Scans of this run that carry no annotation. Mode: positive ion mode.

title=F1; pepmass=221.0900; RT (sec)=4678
# mass | Intensity
102.952 | 14
104.968 | 33
116.968 | 23
118.983 | 331
132.999 | 22
161.030 | 285
179.040 | 80
221.087 | 999

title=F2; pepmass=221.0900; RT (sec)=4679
# mass | Intensity
119.032 | 80
135.095 | 68
149.155 | 60
151.130 | 71
161.061 | 450
163.163 | 317
165.210 | 79
179.099 | 265
203.189 | 999
204.099 | 80

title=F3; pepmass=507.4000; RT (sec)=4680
# mass | Intensity
433.313 | 49
447.389 | 115
448.480 | 70
449.329 | 90
450.101 | 106
461.394 | 160
462.405 | 999
488.813 | 106
489.480 | 601
490.379 | 119

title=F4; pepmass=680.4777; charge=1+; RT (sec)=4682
# mass | Intensity
599.632 | 62
606.641 | 94
622.695 | 66
623.487 | 59
624.517 | 279
644.602 | 57
645.646 | 55
661.721 | 83
662.563 | 999
663.583 | 260

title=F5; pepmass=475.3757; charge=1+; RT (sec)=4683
# mass | Intensity
141.124 | 127
289.157 | 279
303.092 | 180
307.200 | 163
317.202 | 222
363.358 | 144
417.319 | 174
419.321 | 999
457.382 | 728
458.351 | 127

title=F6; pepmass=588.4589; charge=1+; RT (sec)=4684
# mass | Intensity
142.161 | 286
455.418 | 99
489.652 | 122
500.420 | 126
525.505 | 75
528.457 | 226
530.396 | 194
569.899 | 214
570.532 | 999
571.483 | 564

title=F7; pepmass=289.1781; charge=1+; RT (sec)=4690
# mass | Intensity
106.071 | 310
107.008 | 185
227.167 | 160
228.850 | 814
229.881 | 132
243.096 | 155
244.155 | 104
247.161 | 187
271.126 | 999
272.121 | 284

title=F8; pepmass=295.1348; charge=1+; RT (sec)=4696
# mass | Intensity
123.089 | 95
137.104 | 63
207.058 | 266
235.174 | 140
237.063 | 993
249.251 | 62
253.215 | 81
259.189 | 134
277.181 | 999
278.233 | 62

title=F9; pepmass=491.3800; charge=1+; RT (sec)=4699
# mass | Intensity
392.323 | 114
403.268 | 144
431.349 | 240
433.383 | 193
435.296 | 83
446.337 | 103
449.854 | 128
455.393 | 122
473.405 | 999
474.316 | 130

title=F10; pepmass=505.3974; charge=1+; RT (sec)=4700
# mass | Intensity
174.134 | 102
429.368 | 110
442.470 | 125
445.426 | 272
447.173 | 163
459.426 | 150
460.445 | 98
487.443 | 999
488.341 | 121
496.884 | 122

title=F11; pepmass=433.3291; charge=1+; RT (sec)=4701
# mass | Intensity
85.075 | 312
127.058 | 582
141.071 | 700
275.048 | 999
289.068 | 983
293.148 | 321
307.154 | 274
320.861 | 430
322.887 | 343
415.313 | 242

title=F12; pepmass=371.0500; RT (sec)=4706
# mass | Intensity
128.984 | 228
147.053 | 257
195.015 | 255
241.118 | 309
259.194 | 859
311.191 | 122
329.053 | 999
352.325 | 116
353.234 | 574
355.121 | 923

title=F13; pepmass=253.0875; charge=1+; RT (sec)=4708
# mass | Intensity
100.112 | 88
108.926 | 692
109.101 | 43
116.968 | 96
126.937 | 144
132.962 | 218
150.973 | 53
168.983 | 999
195.035 | 93
211.030 | 187

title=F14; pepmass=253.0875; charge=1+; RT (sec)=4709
# mass | Intensity
123.111 | 44
168.994 | 110
193.086 | 150
195.015 | 236
207.173 | 47
210.974 | 999
217.162 | 117
235.159 | 598

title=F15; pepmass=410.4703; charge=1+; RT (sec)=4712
# mass | Intensity
100.076 | 171
216.921 | 374
350.307 | 312
352.161 | 85
365.335 | 144
368.318 | 101
369.222 | 104
374.358 | 128
392.309 | 999
393.296 | 660

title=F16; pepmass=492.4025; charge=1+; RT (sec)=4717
# mass | Intensity
447.354 | 116
448.324 | 999
449.078 | 46
475.365 | 100

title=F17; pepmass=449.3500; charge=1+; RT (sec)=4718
# mass | Intensity
85.121 | 221
141.091 | 760
142.072 | 617
143.161 | 222
289.129 | 342
290.232 | 999
291.192 | 956
308.213 | 352
309.217 | 343
431.404 | 708

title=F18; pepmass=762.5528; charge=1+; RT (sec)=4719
# mass | Intensity
100.112 | 999
184.072 | 722
495.264 | 70
551.326 | 149
607.389 | 97

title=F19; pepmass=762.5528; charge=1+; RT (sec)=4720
# mass | Intensity
184.000 | 167
577.601 | 45
607.448 | 90
663.465 | 999
664.084 | 62
744.770 | 52

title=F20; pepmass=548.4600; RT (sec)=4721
# mass | Intensity
305.205 | 144
306.193 | 140
448.365 | 162
449.424 | 449
488.476 | 204
490.451 | 118
491.175 | 131
529.549 | 181
530.523 | 999
531.451 | 413

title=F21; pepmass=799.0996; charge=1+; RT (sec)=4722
# mass | Intensity
184.080 | 342
429.173 | 180
657.742 | 255
711.540 | 195
739.091 | 256
739.739 | 844
740.730 | 399
780.746 | 974
781.770 | 999
782.710 | 276

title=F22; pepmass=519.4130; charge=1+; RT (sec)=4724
# mass | Intensity
255.050 | 90
420.299 | 84
431.386 | 69
445.161 | 84
459.353 | 259
461.217 | 148
483.413 | 69
501.408 | 999
502.377 | 235
503.216 | 87

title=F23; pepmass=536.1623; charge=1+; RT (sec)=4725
# mass | Intensity
149.044 | 533
167.054 | 110
221.083 | 126
223.062 | 95
281.050 | 773
299.060 | 999
341.016 | 87
344.975 | 266
359.027 | 143
415.035 | 438

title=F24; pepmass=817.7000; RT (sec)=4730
# mass | Intensity
183.988 | 999
185.020 | 166
186.072 | 57
632.652 | 106
757.712 | 92
758.856 | 56
759.888 | 84
798.864 | 105
799.812 | 626
800.772 | 168

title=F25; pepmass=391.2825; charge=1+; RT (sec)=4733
# mass | Intensity
71.100 | 122
113.075 | 303
148.941 | 987
166.967 | 225
261.061 | 195
279.108 | 999
279.736 | 51
373.260 | 123

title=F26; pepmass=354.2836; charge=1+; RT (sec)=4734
# mass | Intensity
103.073 | 999
175.035 | 646
336.396 | 69
337.243 | 278

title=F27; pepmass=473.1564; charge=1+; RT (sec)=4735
# mass | Intensity
103.075 | 127
116.968 | 295
123.041 | 42
195.035 | 999
237.082 | 134
267.121 | 40
361.155 | 81
417.215 | 57

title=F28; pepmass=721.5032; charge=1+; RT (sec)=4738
# mass | Intensity
184.072 | 999
185.076 | 160
225.233 | 50
284.999 | 48
306.320 | 58
419.334 | 59
566.556 | 54
601.021 | 46
627.698 | 51
650.660 | 55

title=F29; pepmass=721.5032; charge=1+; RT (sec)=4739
# mass | Intensity
183.960 | 343
477.354 | 151
535.536 | 138
578.640 | 132
623.710 | 151
661.414 | 775
663.533 | 249
702.819 | 156
703.635 | 999
704.651 | 242

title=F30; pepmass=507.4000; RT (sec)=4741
# mass | Intensity
447.405 | 124
448.374 | 70
449.507 | 99
450.164 | 112
461.371 | 176
462.341 | 999
471.515 | 78
489.349 | 622
490.332 | 144

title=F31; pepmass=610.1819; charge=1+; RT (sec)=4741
# mass | Intensity
149.044 | 170
221.083 | 281
239.094 | 136
281.050 | 136
283.262 | 101
285.008 | 356
299.060 | 212
355.068 | 999
400.983 | 113
415.035 | 95

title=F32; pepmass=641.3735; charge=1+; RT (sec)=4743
# mass | Intensity
195.041 | 230
283.209 | 481
553.488 | 166
581.461 | 220
582.688 | 149
583.506 | 205
605.629 | 143
622.983 | 287
623.594 | 999
624.566 | 336

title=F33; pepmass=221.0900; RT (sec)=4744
# mass | Intensity
102.952 | 32
104.968 | 84
116.968 | 59
118.983 | 752
132.999 | 45
160.926 | 32
161.030 | 469
179.040 | 172
221.087 | 999

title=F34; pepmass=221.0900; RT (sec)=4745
# mass | Intensity
111.119 | 214
157.104 | 231
161.141 | 999
163.144 | 741
165.211 | 565
177.200 | 272
178.216 | 268
179.231 | 563
188.926 | 175
193.181 | 497

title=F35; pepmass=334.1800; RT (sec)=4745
# mass | Intensity
97.065 | 653
99.044 | 432
101.059 | 566
109.064 | 522
123.080 | 482
131.070 | 869
169.085 | 424
199.197 | 461
316.188 | 999
316.226 | 608

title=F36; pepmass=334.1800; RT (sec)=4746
# mass | Intensity
97.081 | 208
101.067 | 447
115.150 | 223
149.036 | 274
167.142 | 219
169.172 | 283
171.062 | 321
274.233 | 241
316.240 | 918
317.230 | 999

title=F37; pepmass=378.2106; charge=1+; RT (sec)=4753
# mass | Intensity
99.075 | 118
123.103 | 121
318.275 | 242
319.095 | 174
320.107 | 231
333.205 | 123
342.174 | 153
343.292 | 130
360.310 | 999
361.221 | 550

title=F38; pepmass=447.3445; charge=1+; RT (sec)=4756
# mass | Intensity
85.082 | 173
99.089 | 141
141.066 | 716
149.060 | 66
289.081 | 999
307.171 | 363

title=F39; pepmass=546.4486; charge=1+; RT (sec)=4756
# mass | Intensity
447.300 | 999
528.405 | 115
529.484 | 186

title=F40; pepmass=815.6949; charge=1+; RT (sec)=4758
# mass | Intensity
184.021 | 999
797.772 | 310

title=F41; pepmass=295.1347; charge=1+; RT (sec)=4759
# mass | Intensity
123.043 | 65
149.151 | 93
207.033 | 322
235.136 | 173
237.072 | 996
238.010 | 75
249.169 | 100
253.205 | 74
259.244 | 110
277.200 | 999

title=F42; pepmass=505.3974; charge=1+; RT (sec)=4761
# mass | Intensity
417.420 | 139
431.475 | 104
445.436 | 239
446.982 | 400
448.268 | 99
459.440 | 111
460.320 | 222
486.581 | 182
487.483 | 999
488.454 | 227

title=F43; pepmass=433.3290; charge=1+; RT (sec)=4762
# mass | Intensity
85.107 | 319
127.046 | 566
141.057 | 673
275.054 | 910
289.091 | 999
293.137 | 291
307.149 | 257
320.927 | 405
322.906 | 318
415.345 | 230

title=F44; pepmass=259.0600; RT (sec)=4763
# mass | Intensity
156.812 | 504
199.182 | 205
201.053 | 288
213.218 | 184
217.091 | 517
223.237 | 160
227.230 | 191
231.161 | 189
241.222 | 999
242.303 | 559

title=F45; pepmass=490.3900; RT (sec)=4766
# mass | Intensity
391.308 | 999
402.251 | 119
430.390 | 214
431.253 | 99
432.399 | 114
445.337 | 507
454.462 | 92
455.260 | 145
472.417 | 819
473.496 | 504

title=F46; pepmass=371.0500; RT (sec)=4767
# mass | Intensity
129.017 | 258
146.984 | 248
195.022 | 201
241.173 | 208
259.154 | 672
311.134 | 130
329.017 | 999
352.319 | 150
353.301 | 446
355.079 | 699

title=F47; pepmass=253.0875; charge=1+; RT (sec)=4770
# mass | Intensity
100.112 | 76
108.926 | 734
116.968 | 108
126.937 | 142
132.962 | 215
150.973 | 65
168.983 | 999
195.035 | 98
211.030 | 208
211.151 | 42

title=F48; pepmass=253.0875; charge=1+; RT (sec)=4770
# mass | Intensity
168.957 | 88
193.040 | 162
195.043 | 219
207.185 | 79
211.004 | 999
217.183 | 115
235.112 | 630

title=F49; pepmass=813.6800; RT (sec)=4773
# mass | Intensity
184.004 | 999
628.613 | 237
753.747 | 52
754.670 | 72
755.811 | 48
794.932 | 56
795.795 | 372

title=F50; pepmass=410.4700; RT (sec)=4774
# mass | Intensity
100.136 | 114
216.949 | 421
347.227 | 124
350.253 | 310
351.128 | 151
352.264 | 136
365.346 | 96
374.279 | 93
392.296 | 999
393.260 | 613

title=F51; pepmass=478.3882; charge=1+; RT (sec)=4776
# mass | Intensity
418.362 | 47
433.345 | 999
434.085 | 53
460.371 | 258
461.265 | 200

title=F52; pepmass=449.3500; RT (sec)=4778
# mass | Intensity
95.085 | 92
100.112 | 71
109.100 | 135
111.117 | 104
123.117 | 124
149.022 | 94
150.026 | 95
431.359 | 100
437.936 | 75
449.355 | 999

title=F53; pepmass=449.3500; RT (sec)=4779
# mass | Intensity
85.093 | 263
99.137 | 280
141.032 | 819
142.065 | 639
289.173 | 506
290.111 | 965
291.146 | 999
308.152 | 285
309.250 | 387
431.355 | 925

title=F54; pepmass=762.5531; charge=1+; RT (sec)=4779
# mass | Intensity
100.112 | 999
184.072 | 687
495.264 | 90
551.326 | 159
607.389 | 104

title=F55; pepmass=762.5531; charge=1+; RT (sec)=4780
# mass | Intensity
183.990 | 115
577.585 | 42
607.497 | 102
663.518 | 999
744.767 | 73

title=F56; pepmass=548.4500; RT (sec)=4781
# mass | Intensity
418.356 | 166
448.504 | 208
449.353 | 478
475.326 | 191
488.420 | 220
490.444 | 282
491.168 | 128
503.397 | 168
530.518 | 999
531.421 | 595

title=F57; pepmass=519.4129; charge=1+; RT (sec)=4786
# mass | Intensity
420.354 | 69
431.345 | 65
445.328 | 147
459.379 | 235
461.343 | 187
474.293 | 100
483.402 | 125
500.428 | 158
501.413 | 999
502.335 | 267

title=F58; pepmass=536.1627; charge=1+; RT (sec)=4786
# mass | Intensity
149.044 | 540
167.055 | 121
221.083 | 113
223.062 | 93
281.050 | 770
299.060 | 999
344.975 | 217
359.027 | 132
415.035 | 418
417.854 | 97

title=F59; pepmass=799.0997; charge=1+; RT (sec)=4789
# mass | Intensity
429.168 | 188
738.619 | 184
739.638 | 915
740.604 | 387
741.387 | 143
755.566 | 137
756.617 | 160
763.468 | 243
780.674 | 750
781.728 | 999

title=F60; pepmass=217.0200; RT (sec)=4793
# mass | Intensity
155.005 | 406
157.055 | 999
158.070 | 265
161.179 | 113
173.087 | 477
175.093 | 475
175.982 | 818
189.149 | 167
199.120 | 721
200.124 | 184

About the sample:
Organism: Mus musculus
Acquired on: LTQ Orbitrap Velos
Preparation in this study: MPLEx chloroform/methanol extraction of homogenized lung; lipid (organic) phase analyzed by LC-MS/MS on LTQ Orbitrap Velos, positive mode.
Material: lung
Method: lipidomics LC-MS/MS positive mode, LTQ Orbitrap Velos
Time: 1 days
Dataset: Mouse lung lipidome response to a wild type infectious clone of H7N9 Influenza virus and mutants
